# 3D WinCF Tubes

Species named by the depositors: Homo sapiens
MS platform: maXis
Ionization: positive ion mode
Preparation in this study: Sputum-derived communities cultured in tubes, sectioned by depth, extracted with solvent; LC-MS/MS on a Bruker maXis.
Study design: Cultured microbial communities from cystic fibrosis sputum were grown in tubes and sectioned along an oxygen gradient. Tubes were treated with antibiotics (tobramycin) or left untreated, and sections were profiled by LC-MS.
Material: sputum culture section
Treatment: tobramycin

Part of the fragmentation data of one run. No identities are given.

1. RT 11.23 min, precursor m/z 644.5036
149.060	14
163.072	14
167.064	17
193.051	14
195.064	18
207.063	32
209.077	18
211.057	32
213.074	100
214.074	14
231.080	13
235.059	17
253.069	49
309.128	18
391.281	18
475.300	14
535.325	37
591.391	14

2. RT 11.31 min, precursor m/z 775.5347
113.133	15
124.082	15
184.071	32
239.236	23
280.093	14
467.371	15
485.373	14
631.552	17
645.539	15
661.235	16
662.605	20
771.607	38
772.455	18
772.614	20
772.665	15
773.590	22
773.630	23
775.533	100

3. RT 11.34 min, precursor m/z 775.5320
123.083	10
137.093	11
144.112	12
146.980	17
149.847	10
150.103	11
184.070	60
191.127	12
269.096	15
300.725	11
452.333	10
575.496	11
663.420	11
771.614	27
772.543	14
772.616	24
773.620	22
775.529	100

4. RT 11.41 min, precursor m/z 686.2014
147.063	31
149.043	36
167.051	31
207.033	38
221.081	70
225.041	46
225.074	47
239.100	31
281.054	42
299.061	32
355.066	36
359.028	100
360.027	41
361.027	78
429.088	100
430.084	41
431.086	33
619.537	36

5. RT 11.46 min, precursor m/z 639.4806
89.058	15
101.065	15
109.099	18
167.142	14
179.065	25
189.053	18
203.090	15
207.061	19
219.091	15
225.076	100
264.118	27
264.269	24
283.267	17
311.297	14
338.288	14
363.349	16
597.030	14
609.431	15

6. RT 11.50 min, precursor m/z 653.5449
161.060	5
163.107	5
179.066	9
190.119	11
192.137	18
197.079	5
207.063	29
208.066	5
225.073	100
226.077	6
236.121	5
243.086	16
262.100	5
264.122	41
265.127	6
282.129	5
282.276	6
355.213	5

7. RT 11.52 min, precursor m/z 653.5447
150.087	5
161.055	4
179.069	15
181.086	6
189.049	7
207.062	16
218.114	7
225.074	100
226.075	8
243.085	7
264.121	43
264.266	9
265.123	6
282.133	5
317.210	5
337.198	6
355.204	8
544.369	4

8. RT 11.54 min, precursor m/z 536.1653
147.063	31
149.043	22
156.945	17
176.060	21
262.252	29
264.274	16
281.050	50
282.276	55
285.005	22
299.062	100
299.304	18
300.062	25
301.056	22
326.963	18
328.971	24
344.973	25
415.036	29
416.041	31

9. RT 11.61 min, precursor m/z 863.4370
46.025	5
87.041	5
107.964	7
119.082	31
120.088	15
129.049	5
157.124	5
171.113	5
414.218	7
427.251	7
428.253	26
429.247	9
430.256	7
575.311	6
780.547	6
808.556	6
861.591	5
863.439	100

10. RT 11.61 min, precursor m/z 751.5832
164.003	10
274.142	19
275.151	18
284.125	11
292.153	9
302.136	22
320.148	100
321.153	28
338.157	18
450.279	8
693.333	9
709.383	79
710.381	59
711.382	58
712.385	18
713.383	8
748.524	15
749.539	9

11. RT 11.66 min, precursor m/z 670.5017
176.060	5
204.138	4
222.144	5
239.088	4
261.178	4
282.267	5
311.295	6
335.114	5
337.231	6
425.179	5
446.251	9
447.253	6
558.372	23
559.372	5
597.879	4
668.528	6
668.629	5
670.499	100

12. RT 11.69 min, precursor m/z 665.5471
109.032	11
147.108	11
174.126	13
177.123	10
202.125	11
204.136	58
248.131	24
276.122	100
276.163	20
277.124	41
282.275	11
294.130	42
310.308	13
325.222	12
389.369	10
662.469	23
663.432	10
663.486	15

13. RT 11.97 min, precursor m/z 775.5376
101.067	9
146.973	9
184.073	19
184.138	11
185.083	9
221.076	8
267.084	16
273.260	9
285.098	25
477.401	10
551.272	9
597.483	14
618.712	9
637.498	9
713.589	8
771.577	13
772.585	14
775.533	100

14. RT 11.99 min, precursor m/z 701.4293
184.070	18
355.068	5
439.205	7
576.488	6
624.398	5
632.514	6
645.367	100
646.374	33
647.371	8
698.602	4
699.624	5

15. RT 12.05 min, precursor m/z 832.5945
95.081	35
107.084	36
146.979	62
164.004	37
259.012	39
267.087	67
299.071	37
371.121	37
407.184	33
465.389	34
649.528	38
721.464	34
747.476	41
767.584	34
794.690	33
795.519	44
829.646	52
832.596	100

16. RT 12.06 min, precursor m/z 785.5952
87.042	8
124.996	13
146.980	23
178.007	8
184.071	100
202.904	8
210.116	9
339.287	9
355.252	8
475.045	8
577.509	11
598.491	11
620.528	8
724.512	11
781.574	12
782.561	18
783.569	8
783.623	17

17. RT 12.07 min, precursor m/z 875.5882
87.040	14
105.069	16
124.082	12
305.097	12
323.106	15
360.215	12
362.164	13
597.273	13
780.564	12
787.605	12
808.585	19
809.607	12
815.578	12
858.213	13
872.628	38
872.645	40
873.638	41
875.587	100

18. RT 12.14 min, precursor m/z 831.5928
87.038	10
124.082	10
206.884	10
218.917	11
268.092	11
285.090	10
309.118	11
355.069	12
381.144	13
422.176	12
583.472	12
645.487	13
649.511	16
682.387	11
761.485	14
769.471	17
829.605	16
831.597	100

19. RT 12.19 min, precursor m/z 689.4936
125.129	15
147.006	9
217.091	11
268.134	9
322.291	10
344.317	13
434.328	11
465.248	15
538.933	10
577.364	16
577.500	12
577.629	11
578.370	31
598.847	11
685.501	10
685.632	9
686.439	14
689.496	100

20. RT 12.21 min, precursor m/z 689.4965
117.087	11
132.949	8
226.950	9
233.020	8
253.137	8
254.137	9
271.122	9
271.269	8
346.320	8
463.449	8
465.264	8
466.252	8
529.707	8
577.372	33
664.105	8
686.551	12
687.505	8
689.495	100

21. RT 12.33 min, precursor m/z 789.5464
130.887	5
184.071	33
185.076	5
207.095	6
211.094	6
235.093	6
236.098	6
279.089	17
280.088	6
297.096	6
353.155	5
729.527	5
730.525	4
786.578	6
786.683	5
787.515	5
787.599	22
789.545	100

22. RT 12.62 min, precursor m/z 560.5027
120.980	16
125.092	23
190.974	17
256.058	18
268.067	16
283.893	18
292.254	20
314.880	24
317.047	21
405.169	17
416.272	16
421.324	18
515.331	23
557.563	22
558.439	21
558.514	21
558.594	17
560.506	100

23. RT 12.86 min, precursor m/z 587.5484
107.966	16
121.100	20
162.049	15
175.130	15
217.068	14
265.174	15
296.222	11
296.852	13
307.889	11
342.774	12
459.311	13
475.972	13
493.447	12
573.381	12
574.638	12
584.608	18
585.626	21
587.549	100

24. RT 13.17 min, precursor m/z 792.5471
124.084	41
125.084	17
130.095	40
130.152	16
164.005	40
184.070	100
185.073	14
186.082	16
354.306	13
605.548	55
606.553	17
653.550	18
666.488	16
725.548	27
735.459	13
788.524	15
788.606	14
790.534	15

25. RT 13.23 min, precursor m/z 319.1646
59.047	14
107.059	28
112.080	12
118.080	12
122.079	13
198.073	14
199.132	14
214.129	13
234.099	18
236.100	17
237.108	22
237.143	15
238.108	22
244.118	14
261.105	14
276.115	15
278.136	36
319.164	100
